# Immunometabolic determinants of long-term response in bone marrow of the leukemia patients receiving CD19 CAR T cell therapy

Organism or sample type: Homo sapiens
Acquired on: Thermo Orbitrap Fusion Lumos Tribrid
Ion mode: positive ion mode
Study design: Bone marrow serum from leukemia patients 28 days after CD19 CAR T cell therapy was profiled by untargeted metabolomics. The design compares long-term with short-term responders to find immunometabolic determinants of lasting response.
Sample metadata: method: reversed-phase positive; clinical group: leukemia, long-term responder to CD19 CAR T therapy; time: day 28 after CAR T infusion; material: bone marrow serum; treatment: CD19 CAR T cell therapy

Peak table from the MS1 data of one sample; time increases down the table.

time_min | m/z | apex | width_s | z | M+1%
10.10 | 380.168 | 1.5e6 | 3 | - | -
10.10 | 350.158 | 1.3e6 | 3 | - | -
10.10 | 705.159 | 1.1e6 | 10 | - | -
10.10 | 288.634 | 8.5e5 | 2 | 2 | 58
10.10 | 269.248 | 8.1e5 | 3 | - | -
10.11 | 762.539 | 6.0e6 | 7 | 2 | 79
10.11 | 857.598 | 1.5e6 | 6 | 2 | 80
10.11 | 765.017 | 8.1e5 | 6 | - | -
10.12 | 734.177 | 1.4e6 | 10 | - | -
10.12 | 656.462 | 1.4e6 | 6 | - | -
10.12 | 768.199 | 1.0e6 | 7 | - | -
10.12 | 792.547 | 8.9e5 | 3 | - | -
10.13 | 542.394 | 1.9e6 | 5 | 2 | 50
10.13 | 552.884 | 1.7e6 | 4 | - | -
10.13 | 575.398 | 1.2e6 | 9 | - | -
10.13 | 885.494 | 1.2e6 | 5 | - | -
10.14 | 455.345 | 2.6e6 | 7 | - | -
10.14 | 301.133 | 2.2e6 | 4 | 2 | 43
10.14 | 636.953 | 1.9e6 | 6 | 2 | 71
10.14 | 149.023 | 1.9e6 | 5 | - | -
10.14 | 279.159 | 1.7e6 | 4 | - | -
10.14 | 647.944 | 1.6e6 | 7 | 2 | 82
10.14 | 650.452 | 1.6e6 | 11 | - | -
10.14 | 514.372 | 1.6e6 | 5 | - | -
10.14 | 641.118 | 1.5e6 | 10 | 3 | 113
10.14 | 446.832 | 1.5e6 | 7 | - | -
10.14 | 719.835 | 9.8e5 | 10 | - | -
10.14 | 457.823 | 8.5e5 | 4 | - | -
10.14 | 751.516 | 8.2e5 | 5 | - | -
10.15 | 892.656 | 5.9e6 | 7 | 1 | 54
10.15 | 300.634 | 2.3e6 | 3 | - | -
10.15 | 1082.777 | 2.0e6 | 5 | 1 | 38
10.15 | 626.777 | 2.0e6 | 8 | - | -
10.15 | 592.420 | 2.0e6 | 10 | - | -
10.15 | 704.825 | 1.8e6 | 8 | - | -
10.15 | 719.167 | 1.6e6 | 7 | - | -
10.15 | 566.322 | 1.5e6 | 4 | - | -
10.15 | 753.523 | 1.2e6 | 15 | - | -
10.15 | 705.490 | 1.2e6 | 8 | - | -
10.15 | 743.003 | 1.1e6 | 8 | - | -
10.15 | 680.415 | 1.1e6 | 3 | - | -
10.15 | 712.241 | 9.6e5 | 7 | - | -
10.15 | 533.380 | 8.2e5 | 6 | 2 | 53
10.15 | 752.519 | 8.1e5 | 3 | - | -
10.15 | 675.968 | 8.1e5 | 12 | - | -
10.16 | 541.893 | 3.0e6 | 7 | 1 | 31
10.16 | 563.069 | 2.1e6 | 8 | 3 | 88
10.16 | 835.587 | 2.0e6 | 6 | 2 | 67
10.16 | 689.816 | 1.8e6 | 10 | 3 | 83
10.16 | 788.031 | 1.2e6 | 12 | - | -
10.16 | 797.588 | 8.2e5 | 14 | - | -
10.17 | 207.017 | 1.5e6 | 55 | - | -
10.17 | 520.380 | 1.3e6 | 9 | - | -
10.17 | 553.385 | 1.2e6 | 6 | - | -
10.17 | 687.470 | 1.0e6 | 7 | - | -
10.17 | 112.519 | 9.6e5 | 5 | - | -
10.17 | 710.501 | 9.4e5 | 9 | - | -
10.17 | 557.394 | 8.2e5 | 8 | - | -
10.18 | 178.287 | 4.6e6 | 5 | - | -
10.18 | 627.111 | 1.5e6 | 9 | - | -
10.18 | 455.847 | 1.4e6 | 6 | - | -
10.18 | 731.542 | 1.2e6 | 47 | - | -
10.18 | 628.189 | 1.0e6 | 6 | - | -
10.19 | 350.327 | 3.9e6 | 4 | - | -
10.19 | 327.251 | 3.6e6 | 5 | 1 | 17
10.19 | 675.473 | 2.0e6 | 8 | - | -
10.19 | 366.321 | 1.7e6 | 10 | - | -
10.19 | 770.569 | 1.1e6 | 19 | - | -
10.19 | 261.242 | 1.0e6 | 4 | - | -
10.19 | 530.870 | 9.7e5 | 8 | - | -
10.19 | 635.441 | 9.4e5 | 10 | - | -
10.19 | 720.991 | 9.0e5 | 7 | 2 | 98
10.19 | 612.436 | 8.8e5 | 6 | - | -
10.19 | 549.063 | 8.3e5 | 5 | - | -
10.19 | 292.888 | 8.2e5 | 21 | - | -
10.20 | 124.087 | 4.5e6 | 3 | - | -
10.20 | 519.879 | 2.2e6 | 7 | - | -
10.20 | 349.295 | 1.8e6 | 5 | - | -
10.20 | 306.272 | 1.8e6 | 4 | - | -
10.20 | 1038.750 | 1.6e6 | 8 | 1 | 69
10.21 | 116.962 | 5.7e6 | 42 | - | -
10.21 | 702.536 | 2.7e6 | 5 | 1 | 58
10.21 | 813.573 | 2.4e6 | 6 | 2 | 70
10.21 | 614.940 | 1.6e6 | 6 | 2 | 58
10.21 | 480.309 | 1.3e6 | 4 | - | -
10.21 | 625.931 | 1.3e6 | 5 | - | -
10.21 | 738.513 | 1.3e6 | 9 | 3 | 112
10.21 | 684.472 | 8.3e5 | 5 | - | -
10.22 | 697.002 | 6.0e6 | 7 | 1 | 12
10.22 | 848.630 | 5.1e6 | 6 | 1 | 55
10.22 | 144.957 | 4.5e6 | 36 | - | -
10.22 | 611.767 | 2.5e6 | 5 | - | -
10.22 | 626.439 | 2.2e6 | 8 | 1 | 25
10.22 | 548.394 | 1.8e6 | 7 | 3 | 88
10.22 | 606.426 | 1.7e6 | 4 | - | -
10.22 | 533.718 | 1.3e6 | 6 | - | -
10.22 | 748.764 | 1.2e6 | 4 | - | -
10.22 | 886.498 | 9.7e5 | 10 | - | -
10.22 | 812.035 | 9.5e5 | 13 | - | -
10.22 | 734.505 | 9.4e5 | 3 | - | -
10.22 | 752.520 | 9.0e5 | 2 | - | -
10.23 | 624.456 | 2.9e6 | 8 | - | -
10.23 | 791.560 | 2.9e6 | 9 | 2 | 90
10.23 | 660.800 | 1.9e6 | 3 | - | -
10.23 | 592.927 | 1.7e6 | 7 | 2 | 84
10.23 | 407.748 | 1.3e6 | 4 | - | -
10.23 | 798.529 | 9.6e5 | 9 | - | -
10.23 | 666.474 | 8.5e5 | 11 | - | -
10.23 | 101.011 | 8.3e5 | 12 | - | -
10.24 | 675.140 | 1.9e6 | 7 | 1 | 32
10.24 | 603.917 | 1.1e6 | 6 | 2 | 81
10.24 | 708.487 | 1.1e6 | 3 | - | -
10.24 | 584.412 | 9.9e5 | 5 | - | -
10.24 | 479.333 | 9.8e5 | 14 | - | -
10.24 | 701.235 | 9.3e5 | 5 | - | -
10.24 | 886.620 | 8.5e5 | 5 | - | -
10.25 | 612.102 | 1.7e6 | 7 | - | -
10.25 | 582.415 | 1.7e6 | 8 | - | -
10.25 | 745.557 | 1.5e6 | 58 | - | -
10.25 | 723.839 | 1.5e6 | 8 | - | -
10.25 | 158.986 | 1.1e6 | 45 | - | -
10.26 | 506.380 | 5.9e6 | 6 | 2 | 45
10.26 | 704.578 | 4.4e6 | 86 | - | -
10.26 | 602.443 | 2.6e6 | 6 | 2 | 41
10.26 | 660.465 | 1.9e6 | 9 | 1 | 36
10.26 | 597.092 | 1.9e6 | 8 | 3 | 88
10.26 | 994.725 | 1.7e6 | 8 | 1 | 83
10.26 | 667.415 | 1.6e6 | 6 | - | -
10.26 | 772.534 | 1.5e6 | 10 | - | -
10.26 | 701.485 | 1.4e6 | 7 | - | -
10.26 | 534.053 | 1.2e6 | 8 | - | -
10.26 | 675.808 | 1.1e6 | 10 | - | -
10.26 | 730.594 | 1.0e6 | 64 | - | -
10.26 | 606.174 | 9.7e5 | 8 | - | -
10.26 | 668.917 | 9.2e5 | 7 | - | -
10.26 | 401.764 | 8.4e5 | 16 | - | -
10.26 | 800.538 | 8.2e5 | 14 | - | -
10.27 | 769.548 | 3.8e6 | 9 | 2 | 94
10.27 | 645.790 | 1.9e6 | 4 | - | -
10.27 | 709.163 | 1.6e6 | 8 | - | -
10.27 | 698.978 | 1.3e6 | 8 | - | -
10.27 | 724.507 | 1.1e6 | 11 | - | -
10.27 | 687.987 | 9.8e5 | 8 | 2 | 96
10.27 | 642.448 | 9.3e5 | 8 | - | -
10.28 | 355.284 | 3.7e6 | 3 | - | -
10.28 | 395.277 | 2.6e6 | 2 | - | -
10.28 | 675.544 | 2.3e6 | 92 | - | -
10.28 | 667.915 | 2.3e6 | 7 | 2 | 93
10.28 | 548.300 | 2.1e6 | 3 | - | -
10.28 | 1039.673 | 2.1e6 | 3 | 1 | 64
10.28 | 497.866 | 1.7e6 | 7 | - | -
10.28 | 184.073 | 1.5e6 | 46 | - | -
10.28 | 679.413 | 1.5e6 | 4 | 2 | 125
10.28 | 676.965 | 1.4e6 | 6 | - | -
10.28 | 865.605 | 1.1e6 | 5 | - | -
10.28 | 337.167 | 1.1e6 | 28 | - | -
10.28 | 680.920 | 1.0e6 | 8 | 2 | 79
10.28 | 887.122 | 8.7e5 | 6 | - | -
10.28 | 371.277 | 8.3e5 | 9 | - | -
10.29 | 327.251 | 3.6e6 | 3 | - | -
10.29 | 577.258 | 3.3e6 | 5 | 1 | 45
10.29 | 548.800 | 2.9e6 | 4 | 2 | 58
10.29 | 570.913 | 1.7e6 | 8 | 1 | 44
10.29 | 724.174 | 1.7e6 | 7 | - | -
10.29 | 502.330 | 1.2e6 | 8 | - | -
10.29 | 661.134 | 1.0e6 | 8 | - | -
10.29 | 644.462 | 1.0e6 | 5 | - | -
10.29 | 583.085 | 9.6e5 | 9 | - | -
10.29 | 1277.901 | 9.4e5 | 5 | 1 | 96
10.30 | 116.962 | 5.0e6 | 2 | - | -
10.30 | 178.287 | 3.2e6 | 3 | - | -
10.30 | 646.124 | 2.1e6 | 10 | 3 | 86
10.30 | 709.497 | 1.6e6 | 9 | 3 | 71
10.30 | 658.510 | 1.5e6 | 5 | - | -
10.30 | 631.114 | 1.4e6 | 9 | - | -
10.30 | 581.904 | 1.4e6 | 5 | - | -
10.30 | 287.634 | 1.2e6 | 5 | - | -
10.30 | 796.585 | 1.2e6 | 56 | - | -
10.30 | 723.502 | 9.3e5 | 20 | - | -
10.31 | 123.080 | 3.1e6 | 21 | - | -
10.31 | 113.017 | 2.4e6 | 113 | - | -
10.31 | 339.158 | 1.7e6 | 2 | - | -
10.31 | 864.606 | 1.2e6 | 6 | - | -
10.31 | 843.096 | 1.2e6 | 8 | - | -
10.31 | 668.465 | 1.1e6 | 9 | - | -
10.31 | 668.215 | 1.1e6 | 4 | - | -
10.31 | 677.464 | 1.1e6 | 10 | - | -
10.31 | 379.743 | 1.0e6 | 15 | - | -
10.31 | 1043.702 | 8.7e5 | 8 | - | -
10.31 | 692.920 | 8.4e5 | 3 | - | -
10.31 | 675.992 | 8.2e5 | 5 | - | -
10.31 | 117.959 | 1.7e6 | 75 | - | -
10.31 | 108.517 | 1.3e6 | 19 | - | -
10.31 | 401.264 | 1.2e6 | 49 | - | -
10.31 | 571.415 | 1.1e6 | 5 | 2 | 67
10.31 | 419.749 | 9.5e5 | 19 | - | -
10.31 | 620.435 | 9.0e5 | 6 | - | -
10.31 | 689.559 | 8.9e5 | 23 | - | -
10.31 | 762.584 | 8.9e5 | 18 | - | -
10.31 | 679.222 | 8.7e5 | 7 | - | -
10.32 | 652.474 | 5.8e6 | 8 | 2 | 85
10.32 | 178.290 | 5.1e6 | 2 | - | -
10.32 | 579.928 | 4.6e6 | 6 | - | -
10.32 | 804.604 | 2.9e6 | 7 | 1 | 54
10.32 | 950.698 | 2.1e6 | 7 | 1 | 61
10.32 | 643.961 | 1.4e6 | 7 | - | -
10.32 | 772.871 | 1.3e6 | 6 | - | -
10.32 | 550.816 | 1.0e6 | 12 | 2 | 63
10.32 | 562.400 | 9.2e5 | 6 | - | -
10.32 | 715.995 | 9.0e5 | 6 | - | -
10.33 | 865.108 | 1.1e6 | 7 | - | -
10.33 | 752.519 | 1.1e6 | 11 | - | -
10.33 | 656.957 | 1.0e6 | 8 | 2 | 88
10.34 | 747.534 | 5.2e6 | 8 | 2 | 69
10.34 | 757.557 | 4.2e6 | 69 | - | -
10.34 | 744.554 | 3.2e6 | 63 | - | -
10.34 | 484.366 | 2.8e6 | 5 | 2 | 51
10.34 | 702.563 | 2.8e6 | 65 | - | -
10.34 | 570.356 | 2.4e6 | 4 | - | -
10.34 | 101.509 | 2.2e6 | 49 | - | -
10.34 | 653.477 | 2.1e6 | 7 | - | -
10.34 | 694.488 | 1.8e6 | 8 | 3 | 83
10.34 | 631.447 | 1.8e6 | 8 | - | -
10.34 | 766.532 | 1.5e6 | 5 | 1 | 59
10.34 | 757.861 | 1.4e6 | 10 | 3 | 110
10.34 | 567.741 | 1.4e6 | 11 | 3 | 99
10.34 | 548.900 | 1.3e6 | 6 | 2 | 75
10.34 | 715.745 | 9.4e5 | 11 | - | -
10.34 | 680.481 | 9.1e5 | 12 | - | -
10.35 | 557.413 | 5.4e6 | 7 | 2 | 68
10.35 | 725.521 | 4.6e6 | 7 | - | -
10.35 | 227.201 | 3.6e6 | 2 | - | -
10.35 | 350.290 | 1.8e6 | 3 | - | -
10.35 | 690.477 | 1.6e6 | 7 | - | -
10.35 | 842.594 | 1.6e6 | 8 | - | -
10.35 | 812.611 | 1.4e6 | 45 | - | -
10.35 | 743.186 | 1.2e6 | 16 | - | -
10.35 | 355.245 | 1.2e6 | 2 | - | -
10.35 | 681.467 | 1.1e6 | 6 | - | -
10.35 | 114.017 | 8.8e5 | 20 | - | -
10.35 | 793.593 | 8.6e5 | 26 | - | -
10.36 | 144.982 | 4.3e6 | 43 | - | -
10.36 | 820.582 | 2.0e6 | 5 | 2 | 82
10.36 | 475.853 | 1.2e6 | 8 | 2 | 67
10.36 | 665.806 | 1.1e6 | 5 | - | -
10.36 | 678.473 | 1.1e6 | 7 | 1 | 59
10.36 | 269.117 | 9.8e5 | 2 | - | -
10.36 | 332.207 | 9.1e5 | 5 | - | -
10.36 | 773.203 | 9.0e5 | 4 | - | -
10.36 | 420.750 | 8.3e5 | 4 | - | -
10.36 | 701.482 | 8.2e5 | 8 | - | -
10.37 | 255.084 | 2.5e6 | 4 | - | -
10.37 | 609.428 | 9.5e5 | 4 | - | -
10.38 | 630.461 | 5.8e6 | 7 | - | -
10.38 | 124.087 | 2.5e6 | 6 | - | -
10.38 | 553.065 | 1.6e6 | 8 | 3 | 59
10.38 | 616.439 | 1.4e6 | 11 | 3 | 101
10.38 | 680.146 | 1.4e6 | 11 | - | -
10.38 | 705.583 | 1.3e6 | 65 | - | -
10.38 | 634.451 | 9.8e5 | 4 | - | -
10.38 | 620.684 | 9.2e5 | 8 | - | -
10.38 | 657.208 | 8.5e5 | 9 | - | -
10.38 | 102.509 | 8.2e5 | 9 | - | -
10.39 | 730.538 | 2.5e6 | 65 | - | -
10.39 | 665.471 | 2.0e6 | 6 | - | -
10.39 | 590.427 | 1.8e6 | 3 | - | -
10.39 | 730.505 | 1.4e6 | 7 | - | -
10.39 | 635.196 | 1.2e6 | 10 | - | -
10.39 | 813.685 | 9.6e5 | 5 | - | -
10.39 | 806.894 | 8.3e5 | 6 | - | -
10.40 | 311.163 | 2.7e6 | 12 | - | -
10.40 | 794.605 | 1.6e6 | 38 | 1 | 42
10.40 | 713.835 | 1.5e6 | 11 | - | -
10.40 | 728.507 | 1.5e6 | 9 | 3 | 102
10.41 | 630.962 | 3.6e6 | 7 | 2 | 48
10.41 | 726.023 | 3.5e6 | 8 | 2 | 47
10.41 | 906.672 | 2.2e6 | 6 | 1 | 69
10.41 | 798.567 | 1.9e6 | 7 | 2 | 92
10.41 | 601.764 | 1.8e6 | 7 | 3 | 71
10.41 | 679.812 | 1.8e6 | 8 | - | -
10.41 | 339.289 | 1.6e6 | 3 | - | -
10.41 | 621.947 | 1.3e6 | 6 | - | -
10.41 | 526.887 | 1.2e6 | 6 | - | -
10.41 | 546.400 | 1.1e6 | 3 | - | -
10.41 | 763.528 | 1.0e6 | 7 | - | -
10.41 | 894.128 | 8.1e5 | 4 | - | -
10.42 | 703.508 | 3.9e6 | 9 | 2 | 74
10.42 | 535.400 | 3.2e6 | 6 | 2 | 64
10.42 | 665.137 | 1.9e6 | 7 | - | -
10.42 | 682.432 | 1.5e6 | 12 | 2 | 66
10.42 | 617.108 | 1.2e6 | 8 | - | -
10.42 | 682.725 | 1.2e6 | 10 | - | -
10.42 | 624.189 | 1.1e6 | 6 | - | -
10.42 | 693.481 | 9.7e5 | 5 | - | -
10.42 | 632.937 | 9.2e5 | 7 | 2 | 57
10.42 | 872.116 | 9.0e5 | 5 | - | -
10.42 | 610.925 | 8.4e5 | 6 | - | -
10.42 | 707.486 | 8.2e5 | 9 | - | -
10.42 | 403.136 | 8.1e5 | 5 | - | -
10.42 | 502.374 | 8.1e5 | 3 | - | -
10.43 | 743.520 | 2.1e6 | 11 | - | -
10.43 | 714.169 | 1.7e6 | 7 | - | -
10.43 | 627.295 | 1.4e6 | 18 | - | -
10.43 | 650.461 | 1.2e6 | 13 | 3 | 142
10.43 | 512.467 | 1.2e6 | 3 | - | -
10.43 | 208.015 | 1.2e6 | 41 | - | -
10.43 | 572.414 | 1.2e6 | 12 | - | -
10.43 | 829.557 | 1.1e6 | 23 | - | -
10.43 | 786.531 | 1.0e6 | 12 | - | -
10.43 | 626.296 | 9.5e5 | 11 | - | -
10.43 | 768.553 | 9.2e5 | 9 | - | -
10.43 | 792.218 | 9.0e5 | 6 | - | -
10.43 | 777.876 | 8.7e5 | 4 | - | -
10.43 | 406.749 | 8.2e5 | 5 | - | -
10.44 | 438.298 | 3.8e6 | 4 | 1 | 30
10.44 | 552.831 | 2.0e6 | 11 | 2 | 62
10.44 | 669.430 | 1.7e6 | 8 | 2 | 133
10.44 | 777.540 | 1.5e6 | 5 | - | -
10.44 | 599.935 | 1.2e6 | 3 | 2 | 46
10.44 | 506.360 | 1.1e6 | 18 | - | -
10.44 | 651.130 | 1.1e6 | 3 | - | -
10.44 | 1281.932 | 1.1e6 | 10 | - | -
10.44 | 743.854 | 1.0e6 | 5 | - | -
10.44 | 1052.766 | 9.9e5 | 5 | - | -
10.44 | 730.003 | 8.9e5 | 7 | - | -
10.44 | 311.662 | 4.8e6 | 12 | 2 | 41
10.44 | 228.232 | 4.4e6 | 3 | 1 | 16
10.44 | 608.448 | 4.0e6 | 8 | 2 | 76
10.44 | 777.056 | 2.3e6 | 7 | - | -
10.44 | 757.520 | 1.3e6 | 10 | - | -
10.44 | 538.483 | 1.2e6 | 3 | - | -
10.44 | 730.256 | 8.5e5 | 8 | - | -
10.45 | 178.288 | 4.3e6 | 4 | - | -
10.45 | 762.867 | 1.2e6 | 11 | 3 | 78
10.45 | 587.088 | 1.1e6 | 9 | 3 | 74
10.45 | 552.331 | 1.1e6 | 11 | - | -
10.46 | 707.990 | 1.2e6 | 3 | 2 | 81
10.46 | 380.300 | 9.5e5 | 4 | - | -
10.46 | 742.509 | 8.4e5 | 6 | - | -
10.47 | 116.962 | 5.7e6 | 20 | - | -
10.47 | 178.291 | 2.9e6 | 2 | - | -
10.47 | 776.555 | 1.8e6 | 11 | - | -
10.47 | 693.478 | 1.2e6 | 3 | - | -
10.47 | 112.519 | 1.0e6 | 4 | - | -
10.47 | 676.547 | 9.8e5 | 68 | - | -
10.47 | 343.286 | 8.4e5 | 4 | - | -
10.48 | 681.495 | 3.3e6 | 7 | 2 | 69
10.48 | 513.387 | 2.2e6 | 7 | 2 | 53
10.48 | 586.936 | 2.0e6 | 7 | - | -
10.48 | 762.533 | 2.0e6 | 12 | - | -
10.48 | 699.160 | 1.9e6 | 4 | 3 | 78
10.48 | 408.248 | 1.7e6 | 13 | 2 | 61
10.48 | 748.192 | 1.3e6 | 10 | - | -
10.48 | 1047.733 | 1.2e6 | 10 | - | -
10.48 | 671.718 | 9.7e5 | 8 | - | -
10.48 | 769.592 | 9.3e5 | 18 | - | -
10.48 | 671.465 | 8.5e5 | 8 | - | -
10.48 | 886.498 | 8.1e5 | 10 | - | -
10.49 | 320.168 | 2.2e6 | 12 | - | -
10.49 | 862.646 | 1.6e6 | 6 | - | -
10.49 | 733.182 | 1.3e6 | 9 | - | -
10.49 | 860.494 | 1.2e6 | 35 | - | -
10.49 | 628.295 | 1.1e6 | 13 | - | -
10.49 | 644.495 | 1.1e6 | 4 | - | -
10.49 | 760.518 | 9.6e5 | 4 | - | -
10.49 | 284.911 | 8.7e5 | 84 | - | -
10.49 | 636.455 | 8.7e5 | 3 | - | -
10.49 | 577.921 | 8.7e5 | 3 | - | -
10.50 | 754.540 | 3.6e6 | 8 | 2 | 49
10.50 | 684.481 | 2.0e6 | 5 | 3 | 87
10.50 | 681.429 | 1.2e6 | 4 | 2 | 106
10.50 | 321.166 | 1.1e6 | 15 | - | -
10.50 | 649.706 | 9.4e5 | 6 | - | -
10.51 | 600.469 | 1.5e6 | 4 | - | -
10.51 | 635.786 | 1.3e6 | 8 | 3 | 100
10.51 | 621.445 | 1.1e6 | 7 | - | -
10.51 | 112.519 | 1.0e6 | 2 | - | -
10.51 | 670.932 | 9.5e5 | 17 | - | -
10.51 | 745.515 | 8.6e5 | 9 | - | -
10.51 | 764.520 | 8.4e5 | 13 | - | -
10.51 | 606.436 | 8.2e5 | 3 | - | -
10.51 | 708.242 | 8.1e5 | 9 | - | -
10.51 | 731.101 | 8.1e5 | 5 | - | -
10.51 | 755.773 | 8.1e5 | 3 | - | -
10.52 | 586.434 | 3.6e6 | 7 | - | -
10.52 | 659.482 | 2.9e6 | 7 | 2 | 71
10.52 | 733.517 | 1.9e6 | 9 | - | -
10.52 | 796.890 | 1.2e6 | 11 | - | -
10.52 | 649.454 | 1.1e6 | 10 | - | -
10.52 | 334.912 | 1.1e6 | 19 | - | -
10.52 | 686.479 | 9.7e5 | 6 | - | -
10.52 | 1008.740 | 9.3e5 | 5 | - | -
10.53 | 675.222 | 9.8e5 | 7 | - | -
10.53 | 696.985 | 8.8e5 | 4 | - | -
10.53 | 666.863 | 8.1e5 | 6 | - | -
10.54 | 115.964 | 3.0e6 | 20 | - | -
10.54 | 124.087 | 2.7e6 | 4 | - | -
10.54 | 556.442 | 1.7e6 | 4 | - | -
10.54 | 747.857 | 1.6e6 | 9 | - | -
10.54 | 751.515 | 1.3e6 | 17 | - | -
